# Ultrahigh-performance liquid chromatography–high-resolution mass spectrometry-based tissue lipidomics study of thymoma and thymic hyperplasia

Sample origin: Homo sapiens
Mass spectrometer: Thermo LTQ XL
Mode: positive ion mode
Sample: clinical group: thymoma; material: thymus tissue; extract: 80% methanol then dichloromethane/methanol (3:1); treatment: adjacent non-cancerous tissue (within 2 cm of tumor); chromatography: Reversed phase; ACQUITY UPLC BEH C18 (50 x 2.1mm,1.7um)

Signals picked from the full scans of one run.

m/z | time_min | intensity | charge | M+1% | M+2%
447.382 | 4.68 | 1.9e4 | 1 | 30 | -
443.350 | 4.68 | 3.9e3 | - | - | -
471.414 | 4.68 | 3.6e3 | - | - | -
265.144 | 4.68 | 3.2e3 | - | - | -
628.587 | 4.68 | 3.2e3 | - | - | -
236.113 | 4.69 | 5.0e3 | - | - | -
436.349 | 4.69 | 3.8e3 | - | - | -
172.133 | 4.71 | 7.0e3 | - | - | -
113.107 | 4.73 | 3.0e4 | - | - | -
200.013 | 4.73 | 6.4e3 | - | - | -
457.436 | 4.75 | 3.0e4 | - | - | -
120.044 | 4.75 | 1.0e4 | - | - | -
198.145 | 4.75 | 8.1e3 | - | - | -
361.333 | 4.75 | 4.4e3 | - | - | -
800.047 | 4.75 | 3.3e3 | - | - | -
437.344 | 4.76 | 8.0e3 | - | - | -
384.367 | 4.78 | 4.1e3 | - | - | -
584.560 | 4.82 | 1.9e4 | 1 | 41 | -
429.433 | 4.82 | 3.6e3 | - | - | -
368.425 | 4.83 | 8.6e3 | - | - | -
151.096 | 4.83 | 3.3e3 | - | - | -
118.122 | 4.85 | 4.9e3 | - | - | -
754.536 | 4.85 | 4.2e3 | - | - | -
428.384 | 4.85 | 3.2e3 | - | - | -
338.334 | 4.87 | 5.5e3 | - | - | -
200.018 | 4.89 | 5.6e3 | - | - | -
413.265 | 4.89 | 5.0e3 | - | - | -
124.039 | 4.90 | 3.5e3 | - | - | -
429.419 | 4.92 | 8.5e3 | - | - | -
416.373 | 4.92 | 3.4e3 | - | - | -
161.071 | 4.94 | 4.4e3 | - | - | -
139.050 | 4.98 | 4.5e3 | - | - | -
139.123 | 4.99 | 6.3e3 | - | - | -
383.399 | 5.01 | 5.8e3 | - | - | -
209.154 | 5.03 | 3.5e3 | - | - | -
1153.723 | 5.05 | 6.6e3 | - | - | -
490.533 | 5.05 | 4.3e3 | - | - | -
198.144 | 5.06 | 8.4e3 | - | - | -
790.558 | 5.06 | 3.6e3 | - | - | -
830.568 | 5.08 | 2.4e4 | 1 | 48 | 14
384.360 | 5.08 | 1.9e4 | - | - | -
413.381 | 5.08 | 5.9e3 | - | - | -
338.332 | 5.08 | 5.8e3 | - | - | -
429.383 | 5.08 | 4.8e3 | - | - | -
160.181 | 5.08 | 4.5e3 | - | - | -
384.337 | 5.10 | 2.6e4 | 1 | 30 | -
356.352 | 5.10 | 1.0e4 | 1 | 20 | -
102.130 | 5.10 | 7.7e3 | - | - | -
429.394 | 5.10 | 7.7e3 | 1 | 41 | -
379.354 | 5.10 | 5.3e3 | - | - | -
435.326 | 5.10 | 4.4e3 | - | - | -
151.062 | 5.10 | 3.5e3 | - | - | -
370.257 | 5.10 | 3.2e3 | - | - | -
103.123 | 5.11 | 4.2e4 | - | - | -
384.356 | 5.11 | 3.5e4 | 1 | 29 | -
382.332 | 5.11 | 2.8e4 | 1 | 15 | 60
768.689 | 5.11 | 8.1e3 | - | - | -
224.957 | 5.11 | 7.2e3 | - | - | -
384.319 | 5.11 | 6.8e3 | - | - | -
384.935 | 5.11 | 6.5e3 | - | - | -
384.375 | 5.11 | 6.0e3 | - | - | -
384.383 | 5.11 | 5.4e3 | - | - | -
487.039 | 5.11 | 5.4e3 | - | - | -
205.086 | 5.11 | 4.1e3 | - | - | -
161.071 | 5.11 | 3.9e3 | - | - | -
192.138 | 5.11 | 3.3e3 | - | - | -
355.368 | 5.13 | 2.8e4 | 1 | 18 | -
412.378 | 5.13 | 2.3e4 | - | - | -
336.326 | 5.13 | 1.8e4 | 1 | 13 | 55
198.146 | 5.13 | 1.3e4 | - | - | -
259.966 | 5.13 | 1.3e4 | - | - | -
384.365 | 5.13 | 1.1e4 | - | - | -
360.324 | 5.13 | 1.1e4 | - | - | -
265.008 | 5.13 | 1.1e4 | - | - | -
356.316 | 5.13 | 9.6e3 | - | - | -
721.680 | 5.13 | 8.9e3 | 1 | 34 | -
274.018 | 5.13 | 6.0e3 | - | - | -
272.222 | 5.13 | 5.2e3 | - | - | -
856.583 | 5.13 | 5.0e3 | - | - | -
286.927 | 5.13 | 4.9e3 | - | - | -
789.666 | 5.13 | 4.6e3 | - | - | -
366.373 | 5.13 | 4.4e3 | - | - | -
307.055 | 5.13 | 4.2e3 | - | - | -
334.908 | 5.13 | 4.0e3 | - | - | -
790.670 | 5.13 | 3.9e3 | - | - | -
251.144 | 5.15 | 1.3e4 | - | - | -
105.042 | 5.15 | 1.1e4 | - | - | -
384.371 | 5.15 | 1.0e4 | - | - | -
231.971 | 5.15 | 9.4e3 | - | - | -
200.015 | 5.15 | 8.0e3 | - | - | -
409.017 | 5.15 | 6.9e3 | - | - | -
193.974 | 5.15 | 5.6e3 | - | - | -
340.357 | 5.15 | 4.7e3 | - | - | -
339.333 | 5.15 | 4.5e3 | - | - | -
191.086 | 5.15 | 4.1e3 | - | - | -
265.196 | 5.15 | 3.9e3 | - | - | -
380.316 | 5.15 | 3.7e3 | - | - | -
301.126 | 5.15 | 3.6e3 | - | - | -
229.675 | 5.15 | 3.4e3 | - | - | -
433.366 | 5.16 | 1.4e4 | 1 | 24 | -
434.323 | 5.16 | 1.3e4 | - | - | -
767.685 | 5.16 | 1.3e4 | - | - | -
182.165 | 5.16 | 4.3e3 | - | - | -
514.367 | 5.16 | 4.0e3 | - | - | -
256.264 | 5.16 | 4.0e3 | - | - | -
406.917 | 5.16 | 3.9e3 | - | - | -
356.941 | 5.16 | 3.9e3 | - | - | -
270.207 | 5.16 | 3.9e3 | - | - | -
338.351 | 5.16 | 3.8e3 | - | - | -
404.313 | 5.16 | 3.7e3 | - | - | -
229.199 | 5.16 | 3.6e3 | - | - | -
286.238 | 5.16 | 3.3e3 | - | - | -
415.392 | 5.16 | 3.3e3 | - | - | -
428.389 | 5.16 | 3.2e3 | - | - | -
438.346 | 5.18 | 9.9e3 | - | - | -
677.692 | 5.18 | 6.6e3 | 1 | 41 | -
190.106 | 5.18 | 6.6e3 | - | - | -
488.393 | 5.18 | 6.5e3 | - | - | -
476.408 | 5.18 | 6.1e3 | - | - | -
268.077 | 5.18 | 5.5e3 | - | - | -
385.363 | 5.18 | 4.9e3 | - | - | -
806.541 | 5.18 | 4.7e3 | - | - | -
213.005 | 5.18 | 4.2e3 | - | - | -
415.357 | 5.18 | 3.6e3 | - | - | -
272.938 | 5.18 | 3.3e3 | - | - | -
673.661 | 5.18 | 3.1e3 | - | - | -
431.351 | 5.20 | 3.0e4 | 1 | 19 | -
788.521 | 5.20 | 6.4e3 | 1 | 72 | -
430.383 | 5.20 | 5.1e3 | - | - | -
476.410 | 5.20 | 4.8e3 | - | - | -
312.017 | 5.20 | 4.5e3 | - | - | -
408.419 | 5.20 | 4.2e3 | - | - | -
660.639 | 5.20 | 3.8e3 | - | - | -
384.377 | 5.20 | 3.6e3 | - | - | -
174.055 | 5.20 | 3.2e3 | - | - | -
677.680 | 5.21 | 5.6e3 | - | - | -
287.074 | 5.21 | 5.1e3 | - | - | -
800.056 | 5.21 | 4.6e3 | - | - | -
401.410 | 5.21 | 4.4e3 | - | - | -
677.580 | 5.21 | 3.1e3 | - | - | -
273.494 | 5.23 | 5.3e3 | - | - | -
212.149 | 5.23 | 4.3e3 | - | - | -
584.560 | 5.25 | 1.8e4 | 1 | 34 | -
832.584 | 5.25 | 1.2e4 | - | - | -
324.217 | 5.25 | 7.7e3 | - | - | -
651.566 | 5.25 | 4.6e3 | - | - | -
102.131 | 5.25 | 3.8e3 | - | - | -
352.321 | 5.25 | 3.3e3 | - | - | -
221.060 | 5.26 | 8.5e3 | - | - | -
115.086 | 5.26 | 3.2e3 | - | - | -
429.393 | 5.30 | 8.0e3 | - | - | -
766.555 | 5.30 | 4.5e3 | 1 | 64 | -
876.559 | 5.31 | 3.7e4 | 1 | 37 | -
386.377 | 5.31 | 7.2e3 | - | - | -
209.097 | 5.31 | 4.3e3 | - | - | -
161.107 | 5.31 | 4.3e3 | - | - | -
547.490 | 5.31 | 3.5e3 | - | - | -
338.336 | 5.33 | 4.4e3 | - | - | -
172.064 | 5.33 | 4.3e3 | - | - | -
533.503 | 5.35 | 3.5e3 | - | - | -
803.868 | 5.36 | 3.2e3 | - | - | -
200.019 | 5.38 | 5.9e3 | - | - | -
721.584 | 5.38 | 3.3e3 | - | - | -
393.290 | 5.38 | 3.3e3 | - | - | -
849.873 | 5.40 | 2.5e4 | 1 | 60 | 17
384.384 | 5.40 | 3.2e3 | - | - | -
902.575 | 5.41 | 4.7e4 | 1 | 42 | 14
429.365 | 5.43 | 5.7e3 | - | - | -
856.583 | 5.43 | 4.5e3 | 1 | 62 | -
429.429 | 5.43 | 3.4e3 | - | - | -
103.111 | 5.45 | 3.3e4 | - | - | -
429.474 | 5.45 | 5.3e3 | - | - | -
751.564 | 5.45 | 5.0e3 | - | - | -
300.202 | 5.45 | 3.6e3 | - | - | -
384.337 | 5.46 | 1.9e4 | 1 | 28 | -
429.392 | 5.46 | 1.1e4 | 1 | 32 | -
176.107 | 5.46 | 3.9e3 | - | - | -
428.392 | 5.48 | 3.7e3 | - | - | -
384.319 | 5.48 | 3.5e3 | - | - | -
466.556 | 5.48 | 3.3e3 | - | - | -
387.357 | 5.50 | 3.3e3 | - | - | -
429.415 | 5.51 | 1.2e4 | - | - | -
338.331 | 5.51 | 6.6e3 | - | - | -
744.561 | 5.51 | 6.6e3 | 1 | 31 | -
764.557 | 5.51 | 4.7e3 | - | - | -
696.475 | 5.51 | 3.8e3 | - | - | -
783.609 | 5.51 | 3.6e3 | - | - | -
124.039 | 5.51 | 3.4e3 | - | - | -
852.558 | 5.53 | 1.1e4 | 1 | 62 | -
429.422 | 5.53 | 7.3e3 | - | - | -
764.522 | 5.55 | 1.9e4 | 1 | 48 | -
144.102 | 5.55 | 5.1e3 | - | - | -
769.556 | 5.55 | 3.6e3 | - | - | -
299.306 | 5.55 | 3.1e3 | - | - | -
102.126 | 5.57 | 8.9e3 | - | - | -
457.402 | 5.57 | 3.6e3 | - | - | -
790.558 | 5.58 | 4.7e3 | 1 | 31 | -
966.312 | 5.58 | 4.1e3 | - | - | -
834.590 | 5.58 | 4.0e3 | - | - | -
714.506 | 5.58 | 3.2e3 | - | - | -
546.486 | 5.60 | 1.0e4 | - | - | -
750.561 | 5.60 | 9.3e3 | - | - | -
768.552 | 5.60 | 8.7e3 | - | - | -
200.016 | 5.60 | 7.3e3 | - | - | -
168.123 | 5.60 | 6.5e3 | - | - | -
180.081 | 5.60 | 4.1e3 | - | - | -
624.416 | 5.62 | 4.3e3 | - | - | -
151.096 | 5.62 | 3.3e3 | - | - | -
878.575 | 5.63 | 4.4e4 | 1 | 43 | 10
384.337 | 5.63 | 1.4e4 | - | - | -
719.568 | 5.65 | 1.2e4 | 1 | 41 | -
652.448 | 5.65 | 3.4e3 | - | - | -
256.176 | 5.65 | 3.3e3 | - | - | -
468.542 | 5.67 | 4.8e3 | - | - | -
540.157 | 5.67 | 3.5e3 | - | - | -
157.134 | 5.68 | 4.5e3 | - | - | -
339.336 | 5.68 | 4.2e3 | - | - | -
586.437 | 5.74 | 8.8e3 | - | - | -
760.511 | 5.74 | 7.2e3 | 1 | 47 | -
429.460 | 5.74 | 4.1e3 | - | - | -
719.572 | 5.74 | 3.9e3 | - | - | -
631.495 | 5.75 | 9.4e3 | 1 | 36 | -
1192.801 | 5.75 | 6.2e3 | 1 | 86 | -
430.365 | 5.75 | 4.4e3 | - | - | -
494.492 | 5.75 | 3.8e3 | - | - | -
452.361 | 5.77 | 8.7e3 | 1 | 32 | -
505.423 | 5.77 | 4.7e3 | 1 | 45 | -
463.377 | 5.79 | 8.5e3 | 1 | 28 | -
200.018 | 5.79 | 6.1e3 | - | - | -
587.440 | 5.79 | 3.8e3 | - | - | -
165.091 | 5.79 | 3.4e3 | - | - | -
198.148 | 5.80 | 9.0e3 | - | - | -
790.572 | 5.82 | 9.7e3 | - | - | -
485.358 | 5.82 | 3.5e3 | - | - | -
744.551 | 5.84 | 2.0e4 | - | - | -
740.520 | 5.84 | 1.1e4 | 1 | 45 | -
544.456 | 5.84 | 9.9e3 | 1 | 42 | -
172.153 | 5.84 | 3.9e3 | - | - | -
572.487 | 5.86 | 7.1e3 | 1 | 43 | -
430.395 | 5.86 | 6.3e3 | - | - | -
429.385 | 5.86 | 4.5e3 | - | - | -
231.116 | 5.86 | 4.5e3 | - | - | -
152.071 | 5.87 | 5.9e3 | - | - | -
385.341 | 5.87 | 3.7e3 | - | - | -
1024.675 | 5.89 | 1.1e4 | 1 | 47 | -
745.555 | 5.89 | 8.6e3 | 1 | 25 | -
195.123 | 5.89 | 7.0e3 | - | - | -
714.504 | 5.89 | 4.3e3 | - | - | -
800.066 | 5.89 | 3.3e3 | - | - | -
492.549 | 5.91 | 3.4e4 | 1 | 30 | -
338.329 | 5.92 | 5.3e3 | - | - | -
431.391 | 5.92 | 3.8e3 | - | - | -
200.020 | 5.94 | 6.6e3 | - | - | -
102.091 | 5.96 | 4.7e4 | - | - | -
770.567 | 5.96 | 6.8e3 | 1 | 36 | -
429.392 | 5.96 | 6.4e3 | - | - | -
429.426 | 5.96 | 3.7e3 | - | - | -
966.274 | 5.96 | 3.5e3 | - | - | -
554.477 | 5.96 | 3.4e3 | - | - | -
809.570 | 5.96 | 3.4e3 | - | - | -
858.598 | 5.98 | 1.4e4 | 1 | 48 | 20
360.362 | 5.98 | 3.8e3 | - | - | -
832.584 | 5.99 | 3.7e4 | 1 | 49 | 16
116.081 | 5.99 | 7.8e3 | - | - | -
485.466 | 6.01 | 9.8e3 | - | - | -
792.588 | 6.01 | 6.4e3 | - | - | -
538.169 | 6.03 | 4.7e3 | - | - | -
205.086 | 6.03 | 4.1e3 | - | - | -
161.107 | 6.03 | 3.2e3 | - | - | -
510.487 | 6.04 | 1.7e4 | 1 | 29 | -
793.592 | 6.08 | 4.1e3 | - | - | -
703.642 | 6.11 | 6.0e3 | - | - | -
703.509 | 6.11 | 5.4e3 | - | - | -
703.516 | 6.13 | 7.2e3 | - | - | -
429.451 | 6.13 | 5.3e3 | - | - | -
703.653 | 6.13 | 3.6e3 | - | - | -
744.562 | 6.13 | 3.4e3 | - | - | -
102.091 | 6.15 | 4.5e4 | - | - | -
766.573 | 6.15 | 1.9e4 | 1 | 41 | -
725.554 | 6.15 | 1.5e4 | 1 | 38 | -
384.337 | 6.15 | 1.2e4 | - | - | -
704.553 | 6.15 | 6.7e3 | - | - | -
773.537 | 6.17 | 1.5e4 | 1 | 38 | -
175.896 | 6.17 | 5.7e3 | - | - | -
740.557 | 6.18 | 1.0e4 | 1 | 45 | -
371.264 | 6.18 | 5.9e3 | 2 | 54 | -
787.525 | 6.18 | 5.0e3 | 1 | 48 | -
704.520 | 6.18 | 3.2e3 | - | - | -
703.618 | 6.20 | 8.8e3 | 1 | 40 | -
703.633 | 6.20 | 8.0e3 | - | - | -
703.531 | 6.20 | 7.1e3 | - | - | -
371.265 | 6.20 | 7.0e3 | 2 | 46 | -
704.612 | 6.20 | 6.1e3 | - | - | -
862.622 | 6.22 | 7.8e3 | 1 | 48 | -
581.560 | 6.22 | 5.4e3 | 1 | 39 | -
800.074 | 6.22 | 3.5e3 | - | - | -
227.164 | 6.23 | 7.9e3 | - | - | -
518.490 | 6.23 | 4.6e3 | - | - | -
966.260 | 6.23 | 3.2e3 | - | - | -
748.526 | 6.25 | 1.8e4 | 1 | 43 | -
764.521 | 6.25 | 1.8e4 | 1 | 35 | -
429.416 | 6.25 | 1.1e4 | - | - | -
429.432 | 6.28 | 3.5e3 | - | - | -
384.323 | 6.30 | 4.9e3 | - | - | -
384.314 | 6.30 | 3.3e3 | - | - | -
722.511 | 6.32 | 6.2e3 | - | - | -
429.382 | 6.32 | 4.9e3 | - | - | -
782.658 | 6.32 | 4.7e3 | - | - | -
429.446 | 6.32 | 4.4e3 | - | - | -
338.335 | 6.34 | 6.1e3 | - | - | -
768.589 | 6.34 | 5.1e3 | - | - | -
273.494 | 6.34 | 4.1e3 | - | - | -
782.682 | 6.34 | 4.1e3 | - | - | -
866.520 | 6.34 | 3.3e3 | - | - | -
729.590 | 6.35 | 3.1e4 | 1 | 40 | 10
783.552 | 6.35 | 1.5e4 | - | - | -
805.552 | 6.35 | 6.4e3 | - | - | -
898.536 | 6.35 | 5.3e3 | 1 | 41 | -
338.327 | 6.37 | 8.0e3 | - | - | -
195.645 | 6.37 | 6.7e3 | - | - | -
284.295 | 6.37 | 3.4e3 | - | - | -
384.337 | 6.39 | 1.6e4 | - | - | -
429.392 | 6.39 | 9.2e3 | - | - | -
410.761 | 6.39 | 7.6e3 | 2 | 52 | -
790.535 | 6.39 | 7.5e3 | 1 | 68 | -
537.165 | 6.39 | 6.3e3 | - | - | -
429.386 | 6.39 | 4.5e3 | - | - | -
212.149 | 6.39 | 3.8e3 | - | - | -
732.592 | 6.39 | 3.1e3 | - | - | -
804.549 | 6.40 | 1.8e4 | - | - | -
782.507 | 6.40 | 1.1e4 | 1 | 36 | -
782.639 | 6.40 | 9.4e3 | 1 | 54 | -
808.626 | 6.40 | 7.1e3 | - | - | -
732.529 | 6.40 | 3.3e3 | - | - | -
808.550 | 6.42 | 5.3e3 | 1 | 59 | -
830.565 | 6.45 | 5.6e3 | 1 | 32 | -
782.515 | 6.45 | 5.1e3 | 1 | 76 | -
146.117 | 6.45 | 3.2e3 | - | - | -
171.067 | 6.47 | 3.7e3 | - | - | -
198.148 | 6.49 | 1.0e4 | - | - | -
703.607 | 6.50 | 5.8e3 | - | - | -
809.616 | 6.50 | 4.6e3 | - | - | -
710.517 | 6.50 | 3.7e3 | - | - | -
442.399 | 6.52 | 3.6e3 | - | - | -
151.097 | 6.52 | 3.5e3 | - | - | -
790.572 | 6.54 | 2.2e4 | 1 | 51 | -
518.564 | 6.54 | 4.7e3 | - | - | -
774.541 | 6.54 | 3.3e3 | - | - | -
296.186 | 6.57 | 3.2e3 | - | - | -
429.377 | 6.59 | 4.9e3 | - | - | -
158.118 | 6.59 | 3.5e3 | - | - | -
198.145 | 6.62 | 1.4e4 | - | - | -
769.695 | 6.62 | 3.2e3 | - | - | -
698.511 | 6.64 | 6.8e3 | 1 | 40 | -
256.264 | 6.64 | 3.1e3 | - | - | -
758.519 | 6.65 | 3.0e4 | 1 | 45 | 16
758.634 | 6.65 | 3.0e4 | 1 | 43 | -
398.762 | 6.65 | 1.8e4 | 2 | 45 | -
777.542 | 6.65 | 1.2e4 | 2 | 78 | -
724.527 | 6.65 | 1.0e4 | 1 | 61 | -
758.321 | 6.65 | 7.7e3 | 3 | 162 | -
385.341 | 6.65 | 6.6e3 | - | - | -
758.815 | 6.65 | 6.5e3 | - | - | -
758.824 | 6.65 | 6.0e3 | - | - | -
826.541 | 6.65 | 5.9e3 | - | - | -
758.364 | 6.65 | 5.4e3 | 3 | 186 | -
758.354 | 6.65 | 5.1e3 | - | - | -
758.241 | 6.65 | 4.4e3 | - | - | -
759.706 | 6.65 | 4.2e3 | - | - | -
792.572 | 6.65 | 4.1e3 | - | - | -
190.105 | 6.65 | 4.1e3 | - | - | -
283.283 | 6.65 | 3.9e3 | - | - | -
758.954 | 6.65 | 3.3e3 | - | - | -
759.621 | 6.67 | 1.6e4 | 1 | 64 | -
789.667 | 6.67 | 1.0e4 | - | - | -
200.014 | 6.67 | 8.4e3 | - | - | -
189.896 | 6.67 | 7.9e3 | - | - | -
189.770 | 6.67 | 5.7e3 | - | - | -
384.366 | 6.67 | 5.7e3 | - | - | -
758.879 | 6.67 | 5.5e3 | - | - | -
166.086 | 6.67 | 4.3e3 | - | - | -
757.572 | 6.67 | 3.4e3 | - | - | -
189.645 | 6.68 | 1.7e4 | 2 | 17 | -
874.537 | 6.68 | 1.5e4 | 1 | 48 | -
796.522 | 6.68 | 1.3e4 | 1 | 31 | -
842.520 | 6.68 | 1.1e4 | 1 | 54 | -
759.500 | 6.68 | 8.6e3 | - | - | -
769.556 | 6.68 | 6.4e3 | 2 | 61 | -
816.588 | 6.68 | 6.1e3 | - | - | -
759.453 | 6.68 | 5.8e3 | - | - | -
846.542 | 6.68 | 5.4e3 | 1 | 62 | -
758.297 | 6.68 | 5.0e3 | 2 | 91 | -
758.925 | 6.68 | 4.6e3 | 2 | 133 | -
758.912 | 6.68 | 4.5e3 | - | - | -
200.022 | 6.68 | 4.5e3 | - | - | -
761.003 | 6.68 | 4.4e3 | - | - | -
758.865 | 6.68 | 4.4e3 | - | - | -
759.398 | 6.68 | 4.0e3 | 3 | 105 | -
1142.912 | 6.68 | 3.7e3 | - | - | -
759.764 | 6.68 | 3.7e3 | - | - | -
